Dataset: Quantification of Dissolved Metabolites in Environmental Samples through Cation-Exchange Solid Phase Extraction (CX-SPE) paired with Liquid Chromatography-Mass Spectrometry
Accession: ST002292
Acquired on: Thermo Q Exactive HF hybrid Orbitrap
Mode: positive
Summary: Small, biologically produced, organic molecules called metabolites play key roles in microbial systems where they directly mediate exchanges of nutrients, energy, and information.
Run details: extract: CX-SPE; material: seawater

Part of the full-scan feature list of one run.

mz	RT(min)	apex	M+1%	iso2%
222.879	15.62	2.8e4	-	-
105.045	15.63	4.8e4	-	-
241.971	15.75	1.7e4	-	-
96.056	15.90	6.7e4	-	-
106.066	15.90	2.2e4	-	-
112.062	15.91	5.5e4	-	-
120.056	15.91	3.1e4	-	-
97.051	15.91	2.1e4	-	-
144.081	15.91	1.8e4	-	-
108.045	15.91	1.8e4	-	-
70.041	15.91	1.7e4	-	-
232.998	16.00	1.7e4	-	-
169.002	16.03	1.7e4	-	-
105.045	16.06	4.6e4	-	-
230.916	16.11	4.6e4	-	-
164.971	16.11	2.6e4	-	-
105.045	16.13	4.0e4	-	-
214.984	16.16	3.1e4	-	-
141.983	16.16	2.6e4	-	-
208.934	16.19	4.6e4	-	-
105.045	16.19	4.1e4	-	-
194.997	16.23	2.5e4	-	-
176.139	16.24	1.8e4	-	-
139.988	16.26	6.8e4	-	-
207.018	16.28	5.5e4	-	-
186.953	16.28	2.4e4	-	-
232.912	16.28	1.8e4	-	-
184.889	16.29	3.5e4	-	-
212.074	16.29	3.4e4	-	-
165.991	16.29	1.8e4	-	-
178.986	16.31	4.8e4	-	-
180.982	16.31	2.0e4	-	-
162.907	16.31	1.8e4	-	-
193.002	16.33	5.7e4	-	-
209.013	16.33	2.4e4	-	-
200.968	16.34	2.5e4	-	-
224.882	16.34	1.7e4	-	-
222.950	16.36	2.3e4	-	-
210.930	16.36	2.1e4	-	-
105.045	16.39	4.0e4	-	-
250.025	16.47	2.8e4	-	-
254.980	16.61	1.9e4	-	-
156.991	16.62	6.8e4	-	-
126.970	16.62	3.7e4	-	-
115.964	16.62	2.8e4	-	-
158.986	16.62	2.4e4	-	-
130.098	16.62	2.0e4	-	-
105.045	16.64	4.4e4	-	-
276.962	16.64	1.9e4	-	-
87.092	16.85	1.4e5	-	-
133.097	16.87	5.1e4	-	-
266.915	16.90	3.0e4	-	-
105.045	16.92	3.9e4	-	-
400.888	16.95	7.2e4	-	-
112.062	17.00	3.3e4	-	-
442.859	17.07	2.1e4	-	-
404.859	17.10	2.0e4	-	-
212.074	17.13	3.9e4	-	-
382.877	17.13	3.3e4	-	-
322.910	17.15	4.5e4	-	-
105.045	17.42	4.2e4	-	-
399.891	17.50	2.2e4	-	-
304.900	17.57	2.6e4	-	-
112.062	17.58	5.6e4	-	-
396.916	17.58	2.9e4	-	-
106.065	17.58	1.7e4	-	-
212.033	17.60	7.3e4	-	-
96.056	17.60	5.8e4	-	-
108.045	17.60	2.1e4	-	-
97.051	17.60	1.9e4	-	-
144.081	17.60	1.8e4	-	-
422.869	17.62	4.0e4	-	-
256.059	17.62	3.6e4	-	-
120.056	17.63	3.0e4	-	-
105.045	17.65	4.1e4	-	-
244.933	17.72	3.4e4	-	-
105.045	17.75	3.6e4	-	-
366.874	17.76	1.7e4	-	-
61.042	17.85	3.1e4	-	-
344.892	17.90	2.9e4	-	-
285.229	17.90	1.7e4	-	-
401.887	18.06	1.9e4	-	-
105.045	18.11	3.4e4	-	-
202.180	18.16	1.9e4	-	-
166.975	18.27	4.6e4	-	-
242.955	18.47	2.0e4	-	-
105.045	18.56	3.2e4	-	-
113.108	18.57	8.6e4	-	-
158.986	18.57	6.9e4	-	-
155.087	18.57	6.3e4	-	-
99.092	18.57	6.1e4	-	-
115.964	18.57	6.0e4	-	-
101.108	18.57	4.0e4	-	-
130.098	18.57	3.4e4	-	-
144.113	18.57	2.6e4	-	-
105.045	18.82	3.5e4	-	-
316.970	18.92	5.6e4	-	-
338.952	18.93	3.7e4	-	-
360.934	18.93	1.7e4	-	-
105.045	19.00	3.5e4	-	-
158.986	19.03	1.8e4	-	-
206.046	19.26	1.7e4	-	-
296.052	19.31	4.8e4	-	-
240.918	19.43	2.7e4	-	-
82.945	19.44	2.3e4	-	-
290.955	19.54	3.0e4	-	-
312.937	19.59	1.7e4	-	-
252.025	19.67	2.8e4	-	-
175.119	19.82	4.1e4	-	-
105.045	20.07	3.1e4	-	-
292.036	20.23	2.0e4	-	-
105.045	20.25	2.6e4	-	-
105.045	20.33	3.1e4	-	-
120.081	20.35	1.7e4	-	-
134.096	20.35	1.7e4	-	-
112.062	20.37	6.8e4	-	-
120.056	20.37	3.0e4	-	-
85.051	20.37	1.8e4	-	-
380.875	20.41	3.8e4	-	-
218.936	20.45	2.9e4	-	-
308.886	20.45	2.1e4	-	-
362.023	20.46	3.7e4	-	-
424.864	20.56	2.1e4	-	-
140.959	20.58	4.1e4	-	-
61.068	20.63	3.8e4	-	-
464.883	20.68	2.0e4	-	-
296.918	20.69	5.4e4	-	-
105.045	20.69	2.5e4	-	-
402.016	20.69	2.2e4	-	-
208.939	20.71	2.5e4	-	-
262.872	20.71	2.1e4	-	-
402.883	20.73	3.9e4	-	-
244.906	20.81	2.5e4	-	-
326.851	20.81	2.1e4	-	-
202.933	20.82	3.1e4	-	-
203.956	20.82	2.4e4	-	-
105.045	20.87	3.0e4	-	-
360.867	20.87	2.2e4	-	-
318.900	20.89	6.0e4	-	-
294.952	20.89	4.7e4	-	-
398.841	20.89	1.8e4	-	-
130.958	20.90	2.6e4	-	-
186.953	20.90	2.1e4	-	-
340.882	20.94	7.9e4	-	-
164.930	20.94	4.2e4	-	-
120.941	20.94	1.8e4	-	-
146.926	20.95	2.7e4	-	-
141.983	20.99	1.7e4	-	-
278.903	21.07	3.2e4	-	-
274.936	21.08	1.7e4	-	-
332.869	21.10	2.5e4	-	-
157.028	21.13	2.1e4	-	-
87.092	21.15	9.0e4	-	-
181.033	21.15	8.3e4	-	-
139.988	21.15	4.1e4	-	-
376.849	21.15	3.9e4	-	-
214.984	21.15	2.2e4	-	-
328.843	21.15	2.0e4	-	-
416.842	21.15	1.7e4	-	-
139.123	21.16	4.6e4	-	-
154.990	21.16	2.4e4	-	-
230.916	21.23	5.0e4	-	-
121.966	21.23	2.0e4	-	-
78.956	21.28	4.8e4	-	-
162.929	21.28	3.9e4	-	-
193.002	21.28	3.8e4	-	-
300.885	21.28	3.4e4	-	-
178.986	21.28	3.0e4	-	-
143.040	21.30	8.6e4	-	-
380.900	21.30	3.2e4	-	-
105.045	21.30	2.4e4	-	-
161.050	21.31	3.8e4	-	-
374.904	21.31	2.5e4	-	-
200.968	21.31	1.9e4	-	-
252.928	21.31	1.7e4	-	-
210.930	21.31	1.7e4	-	-
268.893	21.33	3.8e4	-	-
526.884	21.33	2.4e4	-	-
198.001	21.33	2.1e4	-	-
270.909	21.33	1.7e4	-	-
250.892	21.34	5.6e4	-	-
292.876	21.34	4.9e4	-	-
186.912	21.34	4.6e4	-	-
226.905	21.34	4.4e4	-	-
208.934	21.34	3.2e4	-	-
286.859	21.34	2.7e4	-	-
232.912	21.34	1.8e4	-	-
294.874	21.34	1.8e4	-	-
80.948	21.36	6.1e4	-	-
486.865	21.36	1.7e4	-	-
270.885	21.38	1.1e5	-	-
180.044	21.38	6.0e4	-	-
119.040	21.38	2.5e4	-	-
136.950	21.38	2.1e4	-	-
164.971	21.38	1.8e4	-	-
184.920	21.39	3.4e4	-	-
123.041	21.39	2.6e4	-	-
105.045	21.39	2.5e4	-	-
310.877	21.41	8.1e4	-	-
202.922	21.41	7.7e4	-	-
446.846	21.41	2.4e4	-	-
116.002	21.41	2.2e4	-	-
198.149	21.41	1.7e4	-	-
413.988	21.43	3.3e4	-	-
290.884	21.43	3.3e4	-	-
142.948	21.43	3.1e4	-	-
145.076	21.49	1.1e5	-	-
120.024	21.49	2.1e4	-	-
96.081	21.52	1.4e5	-	-
144.077	21.52	1.0e5	-	-
195.124	21.52	8.4e4	-	-
145.097	21.52	7.9e4	-	-
76.076	21.52	7.8e4	-	-
102.067	21.52	7.3e4	-	-
143.082	21.52	6.5e4	-	-
532.439	21.52	2.0e4	-	-
84.064	21.54	9.0e4	-	-
